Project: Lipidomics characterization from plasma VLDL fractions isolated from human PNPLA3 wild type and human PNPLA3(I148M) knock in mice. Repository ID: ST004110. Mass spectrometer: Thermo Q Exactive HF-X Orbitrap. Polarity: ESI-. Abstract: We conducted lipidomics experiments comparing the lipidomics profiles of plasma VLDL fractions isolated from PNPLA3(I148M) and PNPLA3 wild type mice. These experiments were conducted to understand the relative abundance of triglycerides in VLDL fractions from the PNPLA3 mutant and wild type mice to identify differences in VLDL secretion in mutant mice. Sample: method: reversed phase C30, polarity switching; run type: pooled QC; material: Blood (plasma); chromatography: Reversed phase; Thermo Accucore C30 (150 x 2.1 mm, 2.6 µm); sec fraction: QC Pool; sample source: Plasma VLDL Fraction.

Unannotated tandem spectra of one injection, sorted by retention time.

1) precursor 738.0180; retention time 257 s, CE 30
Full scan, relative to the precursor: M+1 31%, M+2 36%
| m/z | rel. int. |
|---|---|
| 68.995 | 36 |
| 69.933 | 27 |
| 96.865 | 36 |
| 112.985 | 100 |
| 150.053 | 29 |
| 352.184 | 35 |
| 540.948 | 35 |

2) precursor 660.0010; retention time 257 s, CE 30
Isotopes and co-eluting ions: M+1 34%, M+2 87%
| m/z | rel. int. |
|---|---|
| 122.867 | 92 |
| 131.155 | 91 |
| 211.850 | 85 |
| 247.119 | 83 |
| 260.007 | 100 |
| 347.211 | 79 |
| 376.836 | 92 |
| 384.048 | 85 |
| 484.053 | 88 |

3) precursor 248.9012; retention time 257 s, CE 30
| m/z | rel. int. |
|---|---|
| 62.242 | 100 |

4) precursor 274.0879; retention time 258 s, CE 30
| m/z | rel. int. |
|---|---|
| 94.005 | 74 |
| 96.888 | 77 |
| 99.925 | 100 |
| 115.920 | 85 |
| 143.134 | 68 |
| 166.998 | 70 |
| 199.851 | 87 |

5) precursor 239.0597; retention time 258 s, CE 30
| m/z | rel. int. |
|---|---|
| 91.021 | 7 |
| 195.139 | 6 |
| 223.028 | 100 |

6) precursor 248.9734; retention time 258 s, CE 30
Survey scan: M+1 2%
| m/z | rel. int. |
|---|---|
| 248.901 | 1 |
| 248.943 | 1 |
| 248.949 | 1 |
| 248.974 | 100 |

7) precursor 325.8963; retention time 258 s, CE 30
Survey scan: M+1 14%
| m/z | rel. int. |
|---|---|
| 118.923 | 40 |
| 212.911 | 100 |
| 224.768 | 6 |
| 224.780 | 8 |

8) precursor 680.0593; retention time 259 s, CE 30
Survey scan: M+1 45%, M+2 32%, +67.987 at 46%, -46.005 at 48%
| m/z | rel. int. |
|---|---|
| 57.021 | 42 |
| 74.960 | 37 |
| 75.946 | 57 |
| 99.925 | 100 |
| 121.038 | 42 |
| 173.944 | 50 |
| 180.069 | 44 |
| 247.963 | 74 |
| 357.932 | 47 |
| 426.482 | 47 |
| 449.944 | 47 |
| 476.992 | 47 |
| 600.021 | 42 |
| 635.572 | 42 |
| 638.457 | 41 |

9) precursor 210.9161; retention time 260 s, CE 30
| m/z | rel. int. |
|---|---|
| 116.929 | 100 |
| 210.916 | 65 |

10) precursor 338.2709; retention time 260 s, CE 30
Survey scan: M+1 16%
| m/z | rel. int. |
|---|---|
| 74.024 | 100 |
| 78.945 | 5 |
| 89.905 | 5 |
| 100.094 | 4 |
| 102.107 | 5 |
| 211.761 | 4 |
| 222.757 | 8 |
| 222.771 | 13 |
| 225.141 | 6 |
| 248.974 | 7 |
| 265.185 | 5 |
| 338.270 | 14 |

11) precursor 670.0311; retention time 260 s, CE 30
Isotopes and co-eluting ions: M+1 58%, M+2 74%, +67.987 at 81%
| m/z | rel. int. |
|---|---|
| 91.078 | 58 |
| 102.110 | 60 |
| 140.870 | 56 |
| 254.936 | 100 |
| 328.956 | 77 |
| 402.975 | 77 |
| 410.418 | 63 |
| 498.134 | 69 |

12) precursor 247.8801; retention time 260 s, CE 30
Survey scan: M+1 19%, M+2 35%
| m/z | rel. int. |
|---|---|
| 118.923 | 58 |
| 134.894 | 20 |
| 212.911 | 100 |
